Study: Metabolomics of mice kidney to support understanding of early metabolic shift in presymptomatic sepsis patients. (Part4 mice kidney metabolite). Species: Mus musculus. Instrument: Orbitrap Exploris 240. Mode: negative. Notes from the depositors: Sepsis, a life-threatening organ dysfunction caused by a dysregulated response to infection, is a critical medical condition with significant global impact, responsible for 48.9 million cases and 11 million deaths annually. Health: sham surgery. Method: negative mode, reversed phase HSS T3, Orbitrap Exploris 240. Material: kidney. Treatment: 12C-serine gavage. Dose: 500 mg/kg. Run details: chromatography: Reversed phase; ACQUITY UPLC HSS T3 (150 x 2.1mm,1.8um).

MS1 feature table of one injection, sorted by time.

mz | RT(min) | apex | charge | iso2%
527.807 | 12.06 | 5.8e4 | - | -
212.921 | 12.06 | 5.4e4 | - | -
102.942 | 12.06 | 5.2e4 | - | -
147.935 | 12.06 | 5.2e4 | - | -
231.871 | 12.06 | 5.1e4 | - | -
474.192 | 12.06 | 5.0e4 | - | -
462.878 | 12.19 | 8.5e4 | - | -
358.841 | 12.21 | 5.6e4 | - | -
200.859 | 12.22 | 4.1e5 | - | -
175.962 | 12.34 | 4.7e4 | - | -
487.170 | 12.41 | 5.3e4 | - | -
464.164 | 12.42 | 1.4e5 | 1 | 51
454.135 | 12.42 | 9.6e4 | - | -
456.132 | 12.42 | 6.3e4 | - | -
474.192 | 12.43 | 1.1e5 | - | -
223.902 | 12.44 | 1.1e5 | - | -
524.775 | 12.47 | 4.9e4 | - | -
141.913 | 12.48 | 5.0e4 | - | -
312.836 | 12.52 | 1.1e5 | - | -
219.951 | 12.52 | 1.1e5 | - | -
131.935 | 12.52 | 4.8e4 | - | -
398.887 | 12.52 | 4.8e4 | - | -
349.867 | 12.55 | 5.3e4 | - | -
622.707 | 12.59 | 5.2e4 | - | -
104.929 | 12.59 | 4.7e4 | - | -
353.849 | 12.64 | 5.4e4 | - | -
210.884 | 12.67 | 7.2e4 | - | -
151.884 | 12.67 | 4.8e4 | - | -
101.934 | 12.70 | 3.9e5 | - | -
312.836 | 12.71 | 1.1e5 | - | -
201.859 | 12.71 | 8.8e4 | - | -
229.862 | 12.71 | 5.5e4 | - | -
216.870 | 12.75 | 5.1e4 | - | -
219.951 | 12.83 | 1.1e5 | - | -
304.915 | 12.84 | 6.3e4 | - | -
486.786 | 12.87 | 5.0e4 | - | -
141.936 | 12.89 | 5.0e4 | - | -
219.951 | 12.93 | 1.4e5 | - | -
477.141 | 13.01 | 2.6e5 | 1 | 31
474.192 | 13.01 | 2.3e5 | 1 | -
492.109 | 13.01 | 9.5e4 | - | -
490.112 | 13.01 | 9.0e4 | - | -
526.137 | 13.01 | 7.1e4 | - | -
542.180 | 13.01 | 6.7e4 | - | -
528.134 | 13.01 | 5.5e4 | - | -
508.171 | 13.01 | 5.0e4 | - | -
513.118 | 13.01 | 4.8e4 | - | -
536.166 | 13.03 | 1.1e5 | 1 | -
620.123 | 13.03 | 6.8e4 | - | -
532.151 | 13.03 | 5.8e4 | - | -
517.241 | 13.03 | 5.4e4 | - | -
766.053 | 13.04 | 1.5e5 | 1 | 33
487.170 | 13.04 | 1.2e5 | 1 | -
756.025 | 13.04 | 1.0e5 | 1 | 43
429.266 | 13.04 | 9.4e4 | - | -
445.239 | 13.04 | 4.8e4 | - | -
458.128 | 13.05 | 7.5e4 | - | -
265.148 | 13.05 | 4.8e4 | - | -
189.858 | 13.13 | 4.7e4 | - | -
349.867 | 13.21 | 4.9e4 | - | -
288.936 | 13.28 | 5.7e4 | - | -
594.838 | 13.28 | 4.9e4 | - | -
151.884 | 13.28 | 4.8e4 | - | -
121.913 | 13.29 | 4.8e4 | - | -
660.710 | 13.30 | 1.3e5 | - | -
500.785 | 13.30 | 9.7e4 | - | -
219.846 | 13.30 | 4.9e4 | - | -
529.802 | 13.31 | 3.9e5 | - | -
199.851 | 13.31 | 3.7e5 | - | -
312.836 | 13.31 | 3.7e5 | - | -
183.856 | 13.31 | 3.6e5 | - | -
338.874 | 13.31 | 3.2e5 | - | -
201.867 | 13.31 | 2.8e5 | - | -
235.827 | 13.31 | 2.3e5 | - | -
225.799 | 13.31 | 1.7e5 | - | -
229.862 | 13.31 | 1.5e5 | - | -
219.951 | 13.31 | 1.5e5 | - | -
350.858 | 13.31 | 1.5e5 | - | -
515.823 | 13.31 | 1.4e5 | - | -
259.872 | 13.31 | 1.2e5 | - | -
297.864 | 13.31 | 1.1e5 | - | -
227.796 | 13.31 | 1.1e5 | - | -
527.808 | 13.31 | 9.5e4 | - | -
222.841 | 13.31 | 9.1e4 | - | -
406.862 | 13.31 | 8.2e4 | - | -
418.846 | 13.31 | 7.7e4 | - | -
262.858 | 13.31 | 7.7e4 | - | -
231.871 | 13.31 | 7.6e4 | - | -
114.949 | 13.31 | 6.3e4 | - | -
583.810 | 13.31 | 5.8e4 | - | -
482.811 | 13.31 | 5.4e4 | - | -
550.799 | 13.31 | 5.2e4 | - | -
597.790 | 13.31 | 4.8e4 | - | -
223.951 | 13.31 | 4.7e4 | - | -
129.976 | 13.33 | 1.1e5 | - | -
425.170 | 13.35 | 4.7e4 | - | -
212.921 | 13.45 | 5.7e4 | - | -
223.902 | 13.46 | 1.2e5 | - | -
462.878 | 13.51 | 7.4e4 | - | -
175.962 | 13.51 | 6.6e4 | - | -
116.928 | 13.52 | 2.8e5 | - | -
120.908 | 13.52 | 5.0e4 | - | -
227.796 | 13.52 | 5.0e4 | - | -
673.742 | 13.59 | 4.9e4 | - | -
136.984 | 13.59 | 4.8e4 | - | -
480.811 | 13.62 | 4.7e4 | - | -
201.859 | 13.63 | 1.6e5 | - | -
398.887 | 13.76 | 4.7e4 | - | -
223.901 | 13.77 | 1.2e5 | - | -
480.811 | 13.79 | 5.0e4 | - | -
190.888 | 13.80 | 4.7e4 | - | -
219.951 | 13.83 | 9.8e4 | - | -
790.697 | 13.87 | 4.8e4 | - | -
353.849 | 13.90 | 5.1e4 | - | -
219.951 | 13.91 | 1.2e5 | - | -
102.934 | 13.94 | 8.3e4 | - | -
189.858 | 13.94 | 5.0e4 | - | -
688.753 | 13.95 | 5.8e4 | - | -
191.932 | 13.99 | 5.4e4 | - | -
270.971 | 14.00 | 4.7e4 | - | -
223.902 | 14.01 | 1.3e5 | - | -
201.859 | 14.02 | 1.3e5 | - | -
212.921 | 14.04 | 5.2e4 | - | -
134.895 | 14.10 | 3.7e5 | - | -
183.856 | 14.10 | 3.4e5 | - | -
338.874 | 14.10 | 2.8e5 | - | -
158.939 | 14.10 | 2.8e5 | - | -
142.929 | 14.10 | 2.1e5 | - | -
199.851 | 14.10 | 1.9e5 | - | -
114.949 | 14.10 | 1.9e5 | - | -
202.929 | 14.10 | 1.7e5 | - | -
231.871 | 14.10 | 6.0e4 | - | -
280.869 | 14.10 | 4.8e4 | - | -
597.790 | 14.10 | 4.8e4 | - | -
747.692 | 14.20 | 4.8e4 | - | -
283.856 | 14.21 | 8.7e4 | - | -
349.867 | 14.22 | 4.7e4 | - | -
162.934 | 14.23 | 5.8e4 | - | -
174.926 | 14.24 | 1.6e5 | - | -
418.846 | 14.24 | 6.8e4 | - | -
210.916 | 14.24 | 5.4e4 | - | -
203.074 | 14.24 | 5.2e4 | - | -
263.866 | 14.24 | 4.9e4 | - | -
259.872 | 14.28 | 4.1e5 | - | -
130.937 | 14.28 | 4.0e5 | - | -
229.862 | 14.28 | 3.8e5 | - | -
235.827 | 14.28 | 3.8e5 | - | -
262.858 | 14.28 | 3.7e5 | - | -
241.914 | 14.28 | 3.7e5 | - | -
513.828 | 14.28 | 3.6e5 | - | -
184.856 | 14.28 | 3.3e5 | - | -
378.778 | 14.28 | 3.2e5 | - | -
658.713 | 14.28 | 3.1e5 | - | -
498.785 | 14.28 | 3.0e5 | - | -
216.854 | 14.28 | 3.0e5 | - | -
307.893 | 14.28 | 3.0e5 | - | -
142.929 | 14.28 | 2.9e5 | - | -
83.931 | 14.28 | 2.8e5 | - | -
280.869 | 14.28 | 2.4e5 | - | -
597.790 | 14.28 | 2.3e5 | - | -
312.836 | 14.28 | 2.3e5 | 1 | -
116.921 | 14.28 | 2.2e5 | - | -
297.864 | 14.28 | 2.2e5 | - | -
136.892 | 14.28 | 2.1e5 | - | -
245.856 | 14.28 | 1.9e5 | - | -
561.865 | 14.28 | 1.8e5 | - | -
127.942 | 14.28 | 1.7e5 | - | -
147.947 | 14.28 | 1.7e5 | - | -
214.874 | 14.28 | 1.6e5 | - | -
145.941 | 14.28 | 1.6e5 | - | -
656.715 | 14.28 | 1.5e5 | - | -
678.794 | 14.28 | 1.5e5 | - | -
117.929 | 14.28 | 1.4e5 | - | -
133.924 | 14.28 | 1.4e5 | - | -
181.862 | 14.28 | 1.4e5 | - | -
225.798 | 14.28 | 1.4e5 | - | -
601.765 | 14.28 | 1.3e5 | - | -
336.879 | 14.28 | 1.3e5 | - | -
86.947 | 14.28 | 1.2e5 | - | -
406.862 | 14.28 | 1.2e5 | - | -
615.713 | 14.28 | 1.2e5 | - | -
84.939 | 14.28 | 1.1e5 | - | -
197.924 | 14.28 | 1.1e5 | - | -
215.934 | 14.28 | 9.9e4 | - | -
321.872 | 14.28 | 9.7e4 | - | -
237.824 | 14.28 | 9.7e4 | - | -
171.932 | 14.28 | 9.1e4 | - | -
135.895 | 14.28 | 8.1e4 | - | -
355.158 | 14.28 | 7.0e4 | - | -
482.811 | 14.28 | 6.1e4 | - | -
83.952 | 14.28 | 5.9e4 | - | -
218.868 | 14.28 | 5.4e4 | - | -
175.942 | 14.28 | 5.1e4 | - | -
176.949 | 14.29 | 5.8e4 | - | -
223.902 | 14.30 | 1.3e5 | - | -
175.962 | 14.30 | 1.1e5 | - | -
342.825 | 14.30 | 6.7e4 | - | -
178.961 | 14.30 | 6.4e4 | - | -
219.952 | 14.31 | 2.7e5 | - | -
147.935 | 14.31 | 8.2e4 | - | -
